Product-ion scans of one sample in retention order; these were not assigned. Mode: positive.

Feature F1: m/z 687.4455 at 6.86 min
# M/Z;Relative
687.4412;1.00
89.0614;0.04
133.0855;0.03
159.1375;0.03
684.9425;0.03
459.2563;0.02
684.4297;0.02
381.1419;0.02
685.4006;0.02

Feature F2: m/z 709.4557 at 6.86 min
# M/Z;Relative
709.4489;1.00
285.1382;0.04
707.4358;0.04
147.0999;0.04
181.0823;0.04
123.0431;0.03

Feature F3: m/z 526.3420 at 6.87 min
# M/Z;Relative
526.3410;1.00
123.0418;0.06
89.0619;0.05
181.0838;0.04
523.2874;0.04
147.1030;0.04
209.0802;0.04
191.1308;0.03
189.0445;0.03
251.1331;0.03
103.0779;0.03
159.1391;0.03

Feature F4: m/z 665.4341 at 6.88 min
# M/Z;Relative
665.4344;1.00
133.0858;0.03
663.4274;0.03
371.1631;0.02
87.0462;0.02
89.0625;0.02
289.2163;0.02
662.4349;0.02
131.1091;0.02

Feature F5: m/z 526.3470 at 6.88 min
# M/Z;Relative
526.3447;1.00
133.0887;0.05
145.1259;0.03
164.0792;0.02

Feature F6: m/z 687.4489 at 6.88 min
# M/Z;Relative
687.4467;1.00
133.0887;0.06
115.1151;0.03
197.0825;0.02
103.0751;0.02

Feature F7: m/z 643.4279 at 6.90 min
# M/Z;Relative
643.4253;1.00
133.0883;0.04
641.4290;0.03
641.7582;0.02
101.0993;0.02
223.0993;0.02
387.2157;0.02
181.0900;0.02
209.0794;0.02
640.4230;0.02
89.0635;0.02

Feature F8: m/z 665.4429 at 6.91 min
# M/Z;Relative
665.4400;1.00
147.1055;0.05
133.0906;0.05
159.1413;0.03
311.1514;0.03
177.1150;0.02
87.0802;0.02
145.1237;0.02
367.1726;0.02
337.1714;0.02

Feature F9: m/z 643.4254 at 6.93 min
# M/Z;Relative
643.4181;1.00
133.0867;0.05
89.0598;0.03
640.4059;0.03
177.1125;0.02
640.3458;0.02
327.1460;0.02
297.1664;0.01
482.0081;0.01
325.1687;0.01

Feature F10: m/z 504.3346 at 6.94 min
# M/Z;Relative
504.3324;1.00
123.0408;0.09
279.1243;0.04
147.1049;0.04
159.1416;0.04

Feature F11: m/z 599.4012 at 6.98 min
# M/Z;Relative
599.3964;1.00
596.3887;0.09
89.0622;0.06
123.0444;0.05
597.3859;0.05
133.0878;0.04
197.0823;0.03
223.0994;0.03
181.0870;0.02
195.1029;0.02
209.0829;0.02
358.2103;0.02
597.3280;0.02

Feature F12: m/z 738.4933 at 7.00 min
# M/Z;Relative
738.4849;1.00
89.0622;0.05
133.0884;0.04
311.1533;0.04
145.1236;0.03

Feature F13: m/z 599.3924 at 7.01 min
# M/Z;Relative
599.3915;1.00
596.3922;0.12
597.3903;0.05
89.0606;0.03
311.1674;0.02
597.7043;0.02
296.1518;0.02
237.1107;0.02
145.1209;0.02

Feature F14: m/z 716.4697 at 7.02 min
# M/Z;Relative
716.4653;1.00
89.0615;0.07
133.0874;0.05
205.1369;0.03
123.0424;0.03

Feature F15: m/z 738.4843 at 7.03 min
# M/Z;Relative
738.4827;1.00
133.0847;0.08
89.0597;0.06
369.1848;0.04
197.0811;0.03

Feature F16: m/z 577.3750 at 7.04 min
# M/Z;Relative
577.3745;1.00
89.0608;0.04
133.0860;0.04
191.1267;0.04
575.3671;0.04
123.0422;0.04
574.3561;0.03
101.0582;0.02
123.0803;0.02
277.1025;0.02
293.1723;0.02
574.8568;0.02
213.1111;0.02
197.0475;0.02

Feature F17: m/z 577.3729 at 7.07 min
# M/Z;Relative
577.3745;1.00
123.0413;0.06
177.1116;0.03
575.3904;0.03
197.1145;0.03
89.0609;0.03
575.2794;0.02

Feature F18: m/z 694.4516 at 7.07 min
# M/Z;Relative
694.4452;1.00
133.0873;0.05
147.1041;0.04
145.1196;0.03
399.1643;0.03
269.1011;0.02
417.2420;0.02

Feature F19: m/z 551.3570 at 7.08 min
# M/Z;Relative
551.3545;1.00
548.6804;0.11
549.3768;0.07
193.0802;0.06
89.0598;0.04
237.1111;0.04
345.2382;0.04
549.0143;0.04
123.0404;0.03
548.3508;0.03
549.2679;0.03
479.2567;0.03

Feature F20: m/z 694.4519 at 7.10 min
# M/Z;Relative
694.4497;1.00
89.0593;0.05
103.0769;0.04
237.1133;0.03
329.1622;0.03
397.1865;0.03

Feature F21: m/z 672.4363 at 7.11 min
# M/Z;Relative
672.4351;1.00
159.1369;0.04
145.1238;0.04
237.1073;0.04
133.0878;0.03
89.0616;0.03
101.0951;0.03
235.1285;0.03
357.1430;0.02
311.1457;0.02

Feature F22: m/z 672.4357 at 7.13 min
# M/Z;Relative
672.4354;1.00
133.0876;0.04
89.0596;0.03
253.1037;0.03
670.4197;0.03
237.1135;0.03
295.1408;0.02
355.2134;0.02
103.0787;0.02
123.0425;0.02
670.7590;0.02
183.1006;0.02

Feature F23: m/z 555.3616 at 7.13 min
# M/Z;Relative
555.3599;1.00
133.0852;0.08
89.0612;0.06
552.3634;0.05
209.0820;0.04
137.0569;0.04
553.3602;0.04
181.0854;0.04
251.1228;0.03
253.1016;0.03
369.2082;0.03

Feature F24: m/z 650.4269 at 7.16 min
# M/Z;Relative
650.4190;1.00
133.0875;0.04
177.1200;0.04
147.1005;0.03
647.4244;0.03
89.0585;0.03
123.0427;0.03
137.0575;0.03
277.1440;0.02
323.1443;0.02
80.9473;0.02
271.1120;0.02
132.9857;0.02
459.3070;0.02

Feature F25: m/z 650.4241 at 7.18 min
# M/Z;Relative
650.4202;1.00
307.1531;0.03
123.0384;0.03
159.1420;0.03
648.3872;0.03
221.1094;0.03
133.0855;0.02
367.1752;0.02
191.1275;0.02

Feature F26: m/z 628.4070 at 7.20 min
# M/Z;Relative
628.4088;1.00
626.7271;0.06
195.1037;0.04
197.0773;0.04
625.0419;0.04
237.1077;0.03
89.0620;0.03
123.0816;0.03
625.3010;0.03
367.1681;0.03
179.0662;0.03
626.8986;0.03
223.0925;0.03
151.1132;0.02
311.1802;0.02

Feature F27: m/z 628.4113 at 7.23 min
# M/Z;Relative
628.4087;1.00
626.7156;0.05
159.1367;0.04
80.9487;0.04
625.0463;0.04
625.4063;0.04
89.0594;0.04
385.1786;0.04
343.2178;0.03
365.1827;0.03
265.1032;0.03

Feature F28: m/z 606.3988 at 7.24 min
# M/Z;Relative
606.3955;1.00
321.2379;0.09
251.1256;0.07
145.1214;0.06
147.0992;0.05
582.6956;0.04
101.0929;0.04
245.0364;0.04

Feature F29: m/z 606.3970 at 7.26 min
# M/Z;Relative
606.3955;1.00
321.2339;0.05
123.0414;0.05
237.1055;0.04
103.0759;0.04
293.1367;0.03
89.0603;0.03
235.1370;0.03
604.4080;0.03

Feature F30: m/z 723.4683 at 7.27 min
# M/Z;Relative
723.4641;1.00
343.2256;0.09
89.0613;0.05
133.0910;0.05
145.0812;0.05
721.4136;0.05
103.0781;0.04
279.1209;0.04

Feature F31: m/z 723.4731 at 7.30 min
# M/Z;Relative
723.4698;1.00
137.0555;0.08
197.0789;0.07
237.1058;0.06
101.0973;0.06
721.3870;0.06
214.9930;0.06
209.0737;0.06
437.1754;0.05

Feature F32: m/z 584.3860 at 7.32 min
# M/Z;Relative
584.3823;1.00
89.0614;0.06
237.1100;0.06
558.0157;0.05
251.1270;0.05
582.3405;0.04
311.1499;0.04
181.0835;0.04
209.0826;0.04
337.1581;0.04
582.6937;0.04

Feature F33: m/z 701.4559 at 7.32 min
# M/Z;Relative
701.4565;1.00
123.0428;0.08
699.4434;0.06
133.0890;0.05
343.2217;0.05
699.7784;0.04

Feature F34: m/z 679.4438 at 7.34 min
# M/Z;Relative
679.4371;1.00
237.1063;0.07
676.4240;0.07
89.0593;0.06
133.0868;0.05
676.7658;0.04
137.0594;0.04

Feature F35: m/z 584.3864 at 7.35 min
# M/Z;Relative
584.3804;1.00
582.6994;0.11
123.0432;0.07
195.0995;0.06
235.1309;0.06
581.3026;0.05
137.0542;0.04

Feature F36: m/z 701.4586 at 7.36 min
# M/Z;Relative
701.4547;1.00
699.7725;0.09
699.4584;0.06
123.0400;0.06
137.0603;0.06
209.0771;0.05

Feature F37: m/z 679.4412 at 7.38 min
# M/Z;Relative
679.4419;1.00
147.0990;0.07
676.0895;0.07
123.0390;0.06
197.0787;0.06
89.0618;0.05
103.0781;0.05
193.0830;0.05
311.1423;0.05
329.1473;0.05
677.4172;0.05
444.2325;0.05

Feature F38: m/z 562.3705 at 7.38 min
# M/Z;Relative
562.3694;1.00
343.2102;0.08
89.0609;0.08
223.0961;0.06
401.2443;0.06
123.0436;0.05

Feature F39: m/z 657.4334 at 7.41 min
# M/Z;Relative
657.4290;1.00
655.7572;0.07
133.0882;0.06
103.0760;0.05
177.0929;0.05

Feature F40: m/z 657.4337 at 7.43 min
# M/Z;Relative
657.4299;1.00
295.1487;0.08
197.0824;0.07
133.0891;0.07
211.0928;0.06
191.1048;0.05
654.3451;0.05
655.4129;0.04

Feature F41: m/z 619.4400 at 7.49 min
# M/Z;Relative
540.0067;1.00
558.0178;0.38
619.4397;0.37
477.9893;0.36
393.9707;0.24
475.9952;0.20
455.9886;0.12
413.9746;0.12
415.9760;0.12
457.9840;0.11
541.0126;0.11
289.9422;0.09
331.9505;0.08
351.9613;0.08
291.9401;0.06
559.0187;0.05
395.9668;0.05
391.9753;0.04

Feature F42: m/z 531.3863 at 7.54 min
# M/Z;Relative
531.3873;1.00
89.0583;0.05
137.0591;0.04
123.0440;0.04
147.0795;0.03
181.0871;0.03
209.0754;0.03

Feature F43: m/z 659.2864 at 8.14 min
# M/Z;Relative
659.2882;1.00
181.0835;0.10
311.1464;0.08
137.0576;0.07
138.0649;0.07
295.1517;0.06
123.0414;0.06
294.1398;0.06
123.0809;0.05
64.9774;0.05
281.1322;0.05
309.1329;0.05
235.1378;0.05

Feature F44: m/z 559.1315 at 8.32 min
# M/Z;Relative
559.1329;1.00
137.0558;0.09
195.0984;0.07
179.0692;0.07
223.0646;0.06
557.2842;0.05
181.0838;0.05
255.1175;0.05
235.1295;0.05
369.1930;0.04
209.0796;0.04
193.0829;0.04
253.1473;0.04
358.0688;0.04
184.8876;0.04
301.2108;0.04
237.1084;0.03
313.1604;0.03

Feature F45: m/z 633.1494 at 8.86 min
# M/Z;Relative
633.1484;1.00
197.0785;0.12
181.0836;0.09
295.1500;0.08
367.1784;0.07
237.1090;0.07
225.1075;0.06
631.3298;0.06
631.5052;0.06
123.0408;0.06
179.1045;0.05
301.0577;0.05
329.1602;0.05
311.1478;0.05
165.0893;0.05
223.0630;0.05
137.0552;0.05
224.0668;0.05

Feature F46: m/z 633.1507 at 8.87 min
# M/Z;Relative
633.1500;1.00
123.0402;0.06
329.1560;0.05
631.4732;0.04
195.0975;0.04
197.0787;0.04
255.1163;0.04
323.1468;0.04
237.1093;0.03
329.2461;0.03
221.1191;0.03
301.0576;0.03
193.0822;0.03
631.3445;0.03
631.4261;0.03
335.2170;0.03
225.0640;0.03
325.1568;0.02

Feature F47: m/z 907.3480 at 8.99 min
# M/Z;Relative
907.3511;1.00
237.1122;0.02
123.0405;0.02
277.1423;0.01
265.1003;0.01
195.1041;0.01
205.1451;0.01
429.1757;0.01
191.1054;0.01
515.4159;0.01

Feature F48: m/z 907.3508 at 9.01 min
# M/Z;Relative
907.3517;1.00
123.0410;0.01
515.2045;0.01
381.1977;0.01
886.3601;0.01
887.3511;0.01
587.5266;0.01
193.0818;0.01
399.1978;0.01
253.1487;0.01

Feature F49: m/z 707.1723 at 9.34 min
# M/Z;Relative
707.1675;1.00
123.0423;0.06
705.3724;0.06
197.0791;0.06
137.0582;0.05
295.1554;0.04
353.1866;0.04
193.0844;0.04
327.1392;0.04
358.0701;0.04
165.0554;0.04
329.1617;0.04
153.0511;0.04
253.1439;0.03
255.1208;0.03
237.1121;0.03
341.1548;0.03
209.0803;0.03

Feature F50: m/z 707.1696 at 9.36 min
# M/Z;Relative
707.1694;1.00
355.0689;0.04
209.0806;0.03
357.0723;0.03
123.0417;0.03
705.4629;0.02
401.1812;0.02
137.0591;0.02
184.8889;0.02
237.1071;0.02
329.1520;0.02
181.0822;0.02
223.0603;0.02
356.0714;0.02
295.1447;0.02
705.3704;0.02
343.1755;0.01
297.1283;0.01

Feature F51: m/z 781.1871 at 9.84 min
# M/Z;Relative
781.1873;1.00
137.0567;0.07
355.0638;0.06
237.1094;0.06
123.0405;0.05
357.0681;0.05
437.2088;0.05
271.1135;0.05
197.0810;0.04
385.1856;0.04
255.1232;0.04
293.1329;0.04
409.1767;0.04
425.2152;0.04
251.1222;0.03
299.0553;0.03
381.1886;0.03
295.1480;0.03

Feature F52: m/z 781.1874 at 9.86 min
# M/Z;Relative
781.1877;1.00
197.0757;0.16
137.0563;0.13
267.1212;0.13
323.1547;0.11
132.9855;0.10
205.0438;0.10
237.1134;0.10
325.1720;0.10
255.1177;0.10
441.2083;0.10
179.0674;0.09
209.0761;0.09
195.1016;0.09
211.0871;0.09
329.1618;0.09
181.0793;0.09
221.1162;0.09

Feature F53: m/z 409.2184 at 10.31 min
# M/Z;Relative
237.1081;1.00
179.0674;0.61
223.0919;0.41
351.1751;0.38
409.2166;0.38
123.0423;0.31
407.2038;0.27
177.0888;0.25
407.2371;0.25
193.0820;0.24
195.1012;0.24
291.1562;0.22
349.1949;0.22
277.1397;0.17
293.1438;0.15
181.0824;0.14
238.1121;0.14
368.3947;0.13

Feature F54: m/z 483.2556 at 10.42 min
# M/Z;Relative
237.1088;1.00
295.1514;0.47
123.0415;0.45
235.1318;0.42
179.0682;0.38
481.2480;0.31
209.0768;0.30
221.1145;0.29
181.0833;0.29
195.0974;0.27
137.0582;0.27
197.0772;0.27
483.2611;0.26
183.0614;0.22
293.1674;0.20
235.0929;0.20
193.0840;0.18
353.1937;0.17

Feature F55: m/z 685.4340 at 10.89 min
# M/Z;Relative
685.4346;1.00
237.1089;0.06
311.1479;0.06
137.0569;0.06
123.0420;0.05
223.0955;0.05
197.0786;0.05
323.1496;0.04
181.0820;0.04
209.0772;0.03
267.1183;0.03
251.1247;0.03
195.0978;0.03
381.1898;0.03
385.1801;0.03
226.9508;0.03
369.1843;0.02
325.1617;0.02

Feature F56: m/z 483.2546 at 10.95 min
# M/Z;Relative
237.1086;1.00
295.1496;0.48
123.0408;0.46
481.2710;0.41
181.0823;0.40
195.0987;0.38
483.2506;0.32
235.1301;0.32
209.0765;0.32
309.1686;0.25
179.1038;0.23
179.0676;0.22
193.0851;0.19
293.1342;0.19
309.1330;0.19
353.1949;0.18
223.0926;0.18
409.2180;0.17

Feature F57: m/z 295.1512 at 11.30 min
# M/Z;Relative
179.0665;1.00
237.1092;0.90
235.0925;0.23
123.0421;0.22
90.9772;0.22
195.0976;0.20
295.1522;0.18
293.1328;0.12
238.1110;0.12
235.1314;0.10
180.0722;0.10
158.9637;0.07
181.0839;0.06
137.0585;0.04
221.1107;0.03
236.1299;0.03
165.0912;0.03
158.1907;0.03

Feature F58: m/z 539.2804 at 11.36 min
# M/Z;Relative
282.2791;1.00
299.3050;0.25
283.2816;0.19
281.2949;0.17
237.1100;0.16
295.1501;0.13
123.0406;0.13
195.0979;0.11
181.0839;0.11
193.0828;0.09
209.0809;0.09
251.1249;0.09
137.0561;0.09
223.0962;0.08
537.2631;0.08
221.1152;0.07
539.2792;0.07
197.0790;0.06

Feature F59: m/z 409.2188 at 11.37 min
# M/Z;Relative
237.1092;1.00
179.0669;0.78
409.2161;0.59
195.0994;0.44
123.0415;0.39
351.1752;0.38
407.2410;0.31
223.0899;0.30
295.1496;0.27
407.2077;0.26
177.0872;0.26
193.0846;0.24
137.0556;0.23
179.1024;0.22
293.1323;0.19
277.1425;0.18
181.0852;0.17
235.1286;0.17

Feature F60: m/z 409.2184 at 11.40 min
# M/Z;Relative
237.1097;1.00
179.0679;0.65
409.2177;0.45
223.0951;0.36
351.1771;0.35
123.0418;0.31
177.0872;0.26
195.0985;0.25
179.1041;0.24
181.0834;0.23
295.1500;0.23
291.1561;0.21
349.1593;0.21
293.1366;0.16
209.0768;0.15
349.1953;0.15
407.2088;0.15
235.1294;0.14

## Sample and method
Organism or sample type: Ceratotherium simum simum
Acquired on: maXis
Preparation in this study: Serum extracted with methanol; C18 reversed-phase UHPLC on Bruker maXis Q-TOF, positive mode LC-MS/MS.
Study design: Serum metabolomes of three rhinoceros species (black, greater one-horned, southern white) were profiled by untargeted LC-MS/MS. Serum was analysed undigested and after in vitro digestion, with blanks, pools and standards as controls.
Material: serum
Treatment: undigested
Extract: methanol
Dataset: SD Zoo - Rhino serum - 2020
